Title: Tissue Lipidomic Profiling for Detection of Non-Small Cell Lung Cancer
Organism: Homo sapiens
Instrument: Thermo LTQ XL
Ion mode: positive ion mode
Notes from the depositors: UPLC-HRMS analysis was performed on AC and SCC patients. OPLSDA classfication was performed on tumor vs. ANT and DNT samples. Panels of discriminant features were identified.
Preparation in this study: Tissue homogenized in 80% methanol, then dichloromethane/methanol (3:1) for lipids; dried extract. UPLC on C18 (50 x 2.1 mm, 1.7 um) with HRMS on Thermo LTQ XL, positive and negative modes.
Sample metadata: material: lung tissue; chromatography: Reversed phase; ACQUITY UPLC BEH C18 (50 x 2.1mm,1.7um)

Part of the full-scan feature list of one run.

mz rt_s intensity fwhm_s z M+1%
790.4410 512 1.2e6 13 - -
197.6369 513 1.8e6 18 - -
339.2892 513 8.9e5 29 - -
186.1449 516 1.2e6 11 - -
820.5850 516 1.0e6 27 - -
914.6629 518 3.2e6 8 1 58
802.5744 518 2.5e6 11 1 54
759.6370 518 1.7e6 25 - -
766.5734 518 1.6e6 13 - -
744.6468 518 1.6e6 9 - -
203.4021 518 8.6e5 11 - -
812.6969 520 4.4e6 11 - -
764.6396 520 3.7e6 46 - -
812.6792 520 3.4e6 17 - -
732.5894 520 2.4e6 13 - -
203.1511 520 1.6e6 13 - -
739.6265 520 1.4e6 19 - -
834.5972 520 1.1e6 8 - -
578.5503 520 9.5e5 8 - -
714.5428 522 6.0e6 11 1 53
611.5393 522 5.1e6 11 1 39
758.5692 522 1.5e6 39 - -
530.3241 524 3.3e6 13 1 44
512.3137 524 2.2e6 8 - -
389.3045 524 1.4e6 13 - -
188.1369 524 1.2e6 11 - -
603.5337 526 1.2e7 13 1 50
803.6631 526 9.8e6 15 1 45
777.6470 526 7.6e6 13 1 50
522.5970 526 6.9e6 11 1 33
914.6112 526 3.3e6 8 1 70
186.1355 526 1.4e6 13 - -
642.5826 526 1.1e6 13 - -
726.5423 528 4.7e6 15 1 56
846.6356 528 2.6e6 15 1 58
159.0416 528 2.2e6 25 - -
766.5355 528 2.0e6 15 1 48
782.5666 530 4.3e6 15 1 50
781.5830 530 2.9e6 11 - -
180.1448 530 2.5e6 13 - -
185.0572 530 2.1e6 17 - -
180.3957 530 1.1e6 13 - -
800.5577 530 8.2e5 19 - -
771.6373 532 8.8e6 13 - -
124.9999 532 4.1e6 33 - -
313.2735 532 3.5e6 17 1 24
617.5143 532 2.6e6 19 1 55
784.6197 532 1.1e6 11 - -
226.1201 532 7.0e5 8 - -
742.5714 535 8.1e6 13 1 45
186.6487 535 3.6e6 15 - -
361.2733 535 1.6e6 11 - -
186.8994 535 1.6e6 15 - -
287.2367 535 8.4e5 9 - -
746.5347 537 5.8e6 11 1 40
339.2893 537 3.8e6 15 - -
639.4955 537 2.9e6 15 1 51
738.6232 537 2.3e6 65 1 55
657.5813 537 8.0e5 13 - -
103.1122 539 3.7e6 94 - -
643.5292 539 3.3e6 13 1 48
784.5603 539 2.8e6 15 - -
732.5533 539 2.7e6 15 1 63
524.5403 539 1.5e6 11 - -
655.4691 539 1.2e6 15 - -
199.1524 539 9.0e5 11 - -
764.5578 541 6.0e6 13 1 49
834.5736 541 1.6e6 11 - -
613.5551 541 1.2e6 11 1 63
167.0128 541 8.9e5 60 - -
584.5241 541 7.6e5 19 - -
794.6029 543 8.9e6 13 - -
811.6682 543 8.7e6 13 1 53
681.4843 543 5.2e6 13 1 42
890.6621 543 4.8e6 13 1 45
102.0918 543 3.8e6 155 - -
114.0916 543 3.6e6 95 - -
640.6233 543 1.8e6 13 - -
730.6186 543 1.5e6 11 1 45
146.9803 543 7.5e5 28 - -
406.3291 545 6.7e6 13 1 27
808.6201 545 3.0e6 13 1 53
765.6425 545 1.7e6 19 1 37
691.5268 545 1.5e6 10 1 57
102.1282 545 1.4e6 30 - -
422.3030 545 1.1e6 15 - -
236.1492 545 7.2e5 23 - -
605.4545 545 6.8e5 10 - -
365.1053 547 6.8e6 13 1 13
122.0813 547 6.0e6 15 - -
385.3504 547 3.2e6 25 1 13
740.5588 547 2.7e6 15 1 57
664.4566 547 2.3e6 53 1 33
550.5556 547 2.1e6 11 1 41
429.3727 547 1.6e6 34 1 31
589.4800 547 1.6e6 15 1 39
144.9821 547 1.4e6 40 - -
888.6469 547 1.3e6 13 1 58
118.0865 547 1.2e6 23 - -
429.4050 547 1.1e6 15 - -
